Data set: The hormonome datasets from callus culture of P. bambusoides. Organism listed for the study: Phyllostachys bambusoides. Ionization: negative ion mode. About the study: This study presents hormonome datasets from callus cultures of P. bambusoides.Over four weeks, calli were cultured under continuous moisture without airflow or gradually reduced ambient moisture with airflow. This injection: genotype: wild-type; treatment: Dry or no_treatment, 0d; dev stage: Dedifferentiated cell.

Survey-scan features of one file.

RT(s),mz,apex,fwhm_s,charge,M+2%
555,349.105,2.7e4,12,-,-
556,347.072,2.7e3,4,-,-
559,346.962,3.8e3,5,-,-
559,347.145,7.7e3,5,-,-
560,349.224,7.9e3,8,-,-
561,347.198,3.4e3,8,-,-
565,349.141,3.9e4,6,-,-
565,349.177,7.5e3,20,-,-
565,347.135,5.9e5,5,-,-
567,349.069,2.0e3,6,-,-
568,347.117,1.1e4,4,-,-
569,347.099,3.1e3,3,-,-
569,349.114,1.1e4,11,-,-
569,349.214,1.5e3,3,-,-
570,347.198,4.4e3,4,-,-
572,179.014,2.8e4,69,-,-
573,174.020,1.3e3,3,-,-
576,174.049,1.1e3,2,-,-
576,179.083,4.6e3,5,-,-
579,179.088,5.0e4,5,-,-
579,173.995,6.7e2,3,-,-
580,174.041,2.4e3,62,-,-
583,179.119,4.5e3,5,-,-
586,179.108,1.7e3,23,-,-
588,179.030,6.2e2,4,-,-
591,174.085,1.1e5,5,-,-
593,174.122,1.0e4,5,-,-
596,179.056,5.9e3,41,-,-
596,178.958,9.4e2,3,-,-
597,174.097,2.2e3,8,-,-
597,174.020,1.9e3,17,-,-
598,174.067,2.4e3,4,-,-
601,173.995,8.2e2,3,-,-
601,174.049,9.6e2,6,-,-
606,179.035,1.6e5,8,-,-
608,174.049,7.8e2,4,-,-
608,179.048,6.8e4,6,-,-
609,179.083,2.4e3,5,-,-
613,179.010,1.1e4,104,-,-
613,179.002,2.8e3,4,-,-
618,179.119,7.3e3,5,-,-
620,179.035,1.2e5,8,-,-
620,174.097,2.7e3,8,-,-
622,174.020,1.6e3,13,-,-
623,174.077,5.5e2,2,-,-
624,174.122,6.6e3,7,-,-
626,179.072,3.9e4,8,-,-
627,174.049,9.7e2,8,-,-
630,178.978,2.6e4,84,-,-
634,174.049,1.2e3,5,-,-
635,179.064,1.1e3,3,-,-
637,179.088,7.7e5,5,-,-
639,174.085,5.9e4,6,-,-
640,179.108,1.4e3,7,-,-
641,174.110,1.2e3,5,-,-
644,174.056,7.0e3,8,-,-
651,178.958,6.8e2,3,-,-
652,179.075,1.2e3,4,-,-
652,174.077,8.3e2,5,-,-
654,179.030,6.2e2,4,-,-
657,174.049,8.0e2,10,-,-
660,179.062,2.7e3,6,-,-
662,179.071,4.7e5,7,-,-
662,174.110,3.2e3,6,-,-
663,174.122,2.2e4,5,-,-
664,179.108,1.3e3,11,-,-
665,174.096,1.2e3,3,-,-
667,174.085,2.7e4,8,-,-
668,179.108,1.3e3,6,-,-
670,174.077,8.0e3,6,-,-
672,179.061,1.4e3,2,-,-
674,179.071,4.1e5,6,-,-
674,174.122,2.5e4,10,-,-
675,179.108,1.6e3,5,-,-
676,174.092,1.7e3,5,-,-
677,178.958,8.3e2,3,-,-
679,174.049,1.2e3,7,-,-
679,179.082,9.4e2,2,-,-
682,179.026,3.6e3,3,-,-
683,174.085,5.4e3,4,-,-
684,179.035,8.9e5,6,-,-
685,174.049,8.5e2,3,-,-
688,174.049,1.0e3,3,-,-
693,263.177,8.6e2,3,-,-
694,269.140,1.7e5,10,-,-
696,263.129,3.9e3,14,-,-
696,263.112,2.0e4,9,-,-
699,262.935,1.3e3,2,-,-
700,269.159,1.2e3,2,-,-
700,263.093,1.3e5,5,-,-
701,269.067,2.3e3,15,-,-
701,269.058,1.8e3,4,-,-
703,269.006,1.3e3,3,-,-
703,263.104,2.3e4,11,-,-
704,263.035,3.6e3,37,-,-
704,269.249,1.8e3,15,-,-
705,269.123,7.5e3,6,-,-
706,262.934,1.2e3,3,-,-
708,269.067,2.3e3,12,-,-
709,263.140,2.1e3,10,-,-
709,263.041,1.5e3,3,-,-
710,269.151,2.9e3,8,-,-
710,263.150,2.2e4,6,-,-
710,269.059,2.2e3,5,-,-
713,263.077,9.1e3,10,-,-
715,269.044,2.4e3,7,-,-
717,263.042,1.2e3,4,-,-
718,262.934,1.5e3,2,-,-
718,269.124,1.7e3,7,-,-
718,263.125,3.4e3,5,-,-
722,269.151,2.6e3,5,-,-
722,269.124,1.6e3,4,-,-
723,263.093,6.6e4,6,-,-
725,269.167,8.0e3,5,-,-
725,269.067,2.2e3,9,-,-
727,269.078,2.2e3,6,-,-
728,269.115,4.8e3,9,-,-
728,269.094,5.0e3,4,-,-
729,263.129,2.9e4,5,-,-
730,263.113,9.6e3,6,-,-
732,262.993,1.3e3,3,-,-
732,269.103,2.9e5,5,-,-
732,262.935,1.8e3,4,-,-
735,269.249,1.6e3,9,-,-
737,269.176,2.1e4,5,-,-
738,269.123,6.4e3,5,-,-
740,263.150,1.1e6,5,-,-
741,269.006,1.1e3,3,-,-
741,269.059,2.6e3,4,-,-
741,269.067,1.8e3,7,-,-
741,269.023,1.7e3,6,-,-
745,269.093,3.0e4,4,-,-
745,262.976,2.7e3,21,-,-
745,269.159,4.4e4,5,-,-
745,262.993,2.0e3,3,-,-
748,269.067,2.1e3,2,-,-
748,263.104,6.8e5,5,-,-
749,269.249,1.4e3,3,-,-
750,269.151,9.4e3,5,-,-
750,263.035,1.5e3,9,-,-
753,269.022,1.0e3,3,-,-
753,269.059,2.7e3,5,-,-
754,269.006,1.2e3,4,-,-
754,262.935,1.4e3,4,-,-
754,269.115,1.6e3,9,-,-
755,269.249,2.1e3,9,-,-
755,269.067,2.0e3,6,-,-
757,263.093,3.3e6,4,-,-
760,269.140,2.0e5,6,-,-
762,263.069,3.9e3,6,-,-
762,262.935,1.0e3,2,-,-
762,263.041,1.2e3,2,-,-
762,269.150,1.6e4,9,-,-
763,263.140,1.4e3,3,-,-
764,269.067,2.3e3,7,-,-
766,269.114,1.7e3,7,-,-
768,263.150,4.5e4,5,-,-
769,269.249,1.8e3,13,-,-
770,269.115,1.6e3,11,-,-
771,262.993,1.2e3,3,-,-
773,263.129,6.2e4,4,-,-
773,269.123,2.2e3,11,-,-
775,269.176,5.6e4,5,-,-
777,269.060,4.5e3,4,-,-
779,269.103,6.0e4,6,-,-
779,263.150,1.3e4,4,-,-
780,263.035,1.6e3,7,-,-
781,262.993,1.3e3,4,-,-
782,263.069,1.5e3,2,-,-
783,263.177,3.2e3,7,-,-
783,269.249,2.0e3,3,-,-
785,269.166,1.2e6,5,-,-
787,269.175,6.4e4,7,-,-
788,263.129,7.5e5,5,-,-
789,269.025,2.3e3,4,-,-
790,263.149,7.8e3,6,-,-
790,263.041,3.4e3,6,-,-
790,269.046,2.4e3,4,-,-
791,263.025,4.7e3,5,-,-
792,269.140,2.6e5,6,-,-
794,263.069,2.0e3,4,-,-
796,269.088,1.3e4,59,-,-
796,269.059,1.9e3,5,-,-
798,262.935,1.6e3,3,-,-
798,268.999,6.5e4,6,-,-
799,263.035,1.7e3,3,-,-
801,269.249,1.8e3,6,-,-
803,262.935,1.3e3,3,-,-
803,269.176,4.5e4,5,-,-
803,263.177,2.3e3,6,-,-
805,263.069,2.7e3,7,-,-
806,262.976,1.2e3,3,-,-
807,269.026,9.9e2,3,-,-
808,269.067,2.5e3,6,-,-
808,269.167,2.1e3,8,-,-
809,263.140,1.6e3,15,-,-
809,269.249,1.3e3,2,-,-
810,269.006,1.3e3,5,-,-
810,263.069,1.3e3,6,-,-
813,268.999,2.6e4,6,-,-
813,263.035,1.5e3,5,-,-
814,262.935,1.7e3,9,-,-
814,269.082,7.9e3,6,-,-
815,263.077,1.0e4,6,-,-
816,262.976,1.2e3,3,-,-
820,269.176,3.4e4,5,-,-
820,262.935,1.1e3,4,-,-
822,269.249,1.2e3,5,-,-
823,269.006,1.1e3,3,-,-
824,268.999,1.6e3,2,-,-
824,262.988,1.3e4,6,-,-
825,263.149,5.4e3,9,-,-
825,269.094,8.2e3,4,-,-
825,269.123,1.3e3,2,-,-
826,263.035,1.4e3,3,-,-
827,269.151,2.4e3,8,-,-
828,262.935,1.4e3,6,-,-
829,263.068,1.9e3,7,-,-
829,269.212,6.4e3,179,-,-
830,269.159,1.4e3,3,-,-
832,263.041,1.4e3,6,-,-
832,263.035,1.4e3,2,-,-
832,269.082,6.2e4,5,-,-
833,269.176,4.5e4,8,-,-
834,262.993,1.3e3,3,-,-
834,262.935,1.4e3,6,-,-
835,269.036,1.3e3,2,-,-
837,269.123,3.9e3,8,-,-
838,269.115,1.7e3,11,-,-
838,263.056,2.8e3,15,-,-
838,269.006,1.3e3,5,-,-
840,269.094,4.4e3,5,-,-
840,269.059,3.4e3,5,-,-
840,269.067,1.5e3,3,-,-
845,263.140,4.1e3,6,-,-
846,268.999,1.1e4,6,-,-
847,263.150,1.9e4,12,-,-
847,269.151,2.2e3,5,-,-
849,263.087,3.7e3,4,-,-
849,269.159,1.5e3,5,-,-
850,263.041,2.1e3,2,-,-
852,269.067,1.4e3,6,-,-
852,262.993,2.2e3,6,-,-
853,269.124,1.3e3,5,-,-
854,263.068,1.8e3,2,-,-
854,269.249,1.1e3,5,-,-
855,263.035,1.6e3,4,-,-
856,263.140,1.1e3,3,-,-
857,269.176,2.8e5,7,-,-
857,263.177,5.5e3,6,-,-
858,263.041,9.6e2,3,-,-
859,269.082,1.1e3,2,-,-
860,262.935,1.8e3,3,-,-
861,263.035,1.5e3,2,-,-
861,269.017,2.3e3,4,-,-
865,269.130,2.6e3,5,-,-
865,269.006,1.0e3,2,-,-
866,268.999,2.6e3,8,-,-
866,263.006,3.0e4,5,-,-
866,269.067,1.3e3,4,-,-
868,263.140,8.1e3,5,-,-
868,269.249,1.2e3,3,-,-
869,263.150,1.9e3,4,-,-
871,209.071,3.2e3,3,-,-
871,209.061,1.2e3,2,-,-
871,214.072,1.1e3,4,-,-
872,214.109,4.1e3,5,-,-
876,209.101,1.4e3,9,-,-
877,214.117,3.0e5,5,-,-
879,209.077,2.1e3,7,-,-
880,209.057,1.6e3,15,-,-
880,209.094,7.8e3,100,-,-
882,214.145,4.1e6,6,-,-
885,209.013,1.3e3,9,-,-
886,214.156,5.2e3,2,-,-
887,209.067,1.0e4,149,-,-
890,214.072,1.0e3,5,-,-
891,214.153,1.1e3,3,-,-
894,214.080,5.5e2,3,-,-
894,209.101,3.7e4,6,-,-
897,214.109,4.3e4,8,-,-
899,209.013,1.3e3,9,-,-
900,208.985,1.6e3,12,-,-
901,209.014,1.0e3,3,-,-
902,214.044,1.5e3,5,-,-
902,214.039,1.6e3,6,-,-
902,214.080,1.1e3,4,-,-
904,214.003,1.8e3,9,-,-
907,209.082,2.7e4,9,-,-
908,214.063,1.9e3,23,-,-
910,214.117,1.3e5,5,-,-
912,214.149,4.2e5,6,-,-
914,214.139,3.5e3,5,-,-
914,209.119,3.3e5,6,-,-
917,214.072,8.2e2,3,-,-
918,209.101,8.2e2,5,-,-
920,209.013,1.5e3,10,-,-
921,214.146,8.6e3,11,-,-
923,214.072,9.9e2,5,-,-
923,214.109,3.4e3,8,-,-
927,214.150,1.3e4,6,-,-
929,209.021,1.0e3,3,-,-
930,209.013,1.6e3,8,-,-
931,209.155,1.6e3,24,-,-
932,214.091,1.1e3,3,-,-
933,214.117,8.4e3,9,-,-
937,214.036,8.4e2,4,-,-
939,214.154,1.8e3,8,-,-
939,213.952,7.6e2,3,-,-
939,209.013,1.4e3,5,-,-
940,214.072,1.0e3,3,-,-
941,209.057,1.8e3,21,-,-
942,214.003,2.0e3,14,-,-
946,209.013,1.5e3,5,-,-
947,214.080,8.9e2,3,-,-
949,209.005,6.0e3,149,-,-
949,214.153,2.1e3,2,-,-
950,214.036,9.2e2,3,-,-
951,214.063,1.8e3,8,-,-
952,209.155,1.3e3,5,-,-
956,209.101,7.4e4,6,-,-
957,209.155,1.0e3,4,-,-
958,214.036,1.1e3,5,-,-
958,214.081,8.6e2,5,-,-
959,214.153,1.6e3,4,-,-
959,209.020,6.6e2,4,-,-
963,209.013,1.5e3,5,-,-
963,214.072,1.0e3,5,-,-
963,213.952,1.0e3,2,-,-
966,214.081,6.4e2,2,-,-
966,209.155,1.2e3,6,-,-
966,209.072,8.0e3,7,-,-
969,209.082,2.8e5,6,-,-
969,209.101,1.2e5,7,-,-
969,214.109,2.9e3,5,-,-
973,214.036,1.1e3,2,-,-
974,214.153,2.9e3,11,-,-
978,214.072,1.6e3,12,-,-
981,214.003,1.9e3,17,-,-
982,209.094,6.2e3,50,-,-
983,209.021,1.2e3,3,-,-
985,209.009,3.3e3,40,-,-
987,214.088,1.1e3,4,-,-
988,214.145,2.9e5,6,-,-
989,209.057,1.7e3,19,-,-
990,208.940,4.1e3,87,-,-
990,209.013,1.5e3,2,-,-
991,214.088,1.1e3,3,-,-
992,209.155,1.7e3,16,-,-
994,214.072,1.1e3,4,-,-
996,209.013,1.2e3,3,-,-
1000,209.021,9.2e2,4,-,-
1001,209.013,1.4e3,4,-,-
1001,214.063,1.7e3,16,-,-
1002,209.057,1.9e3,15,-,-
1002,214.003,1.9e3,16,-,-
1003,209.046,7.1e3,149,-,-
1004,214.153,4.5e3,8,-,-
1007,214.072,1.4e3,11,-,-
1008,208.985,2.4e3,9,-,-
1008,209.155,2.3e3,9,-,-
1008,214.063,1.8e3,3,-,-
1010,209.101,1.5e3,8,-,-
1012,214.072,9.7e2,4,-,-
1014,209.021,1.0e3,4,-,-
1016,209.013,1.2e3,2,-,-
1017,214.003,1.7e3,10,-,-
1021,331.250,1.6e4,5,-,-
1021,331.204,2.3e3,15,-,-
1022,331.140,8.2e3,23,-,-
1023,333.229,4.2e3,3,-,-
1023,333.208,1.7e3,3,-,-
1024,331.119,3.2e4,6,-,-
1025,333.183,9.2e3,6,-,-
1027,331.104,4.4e3,11,-,-
1028,333.208,2.6e3,7,-,-
1030,333.147,3.5e3,9,-,-
1031,333.120,3.0e3,3,-,-
1032,333.111,1.6e3,2,-,-
1033,333.023,2.2e3,2,-,-
1034,333.171,1.6e4,8,-,-
1035,331.167,2.9e3,16,-,-
1036,333.023,2.0e3,4,-,-
1036,331.119,5.7e4,6,-,-
1037,333.110,2.2e3,3,-,-
1037,331.249,4.9e4,4,-,-
1040,333.229,3.9e3,9,-,-
1040,333.183,2.0e3,13,-,-
1043,331.204,3.8e3,3,-,-
1044,331.000,1.4e4,29,-,-
1045,333.022,2.3e3,3,-,-
1047,331.156,1.2e4,8,-,-
1047,333.119,2.8e3,23,-,-
1047,333.100,2.0e3,8,-,-
1048,333.022,1.7e3,5,-,-
1049,331.214,1.3e5,8,-,-
1049,333.031,6.9e3,7,-,-
1051,333.245,5.9e4,8,-,-
1051,331.240,7.4e6,8,-,-
1054,333.192,1.3e5,6,-,-
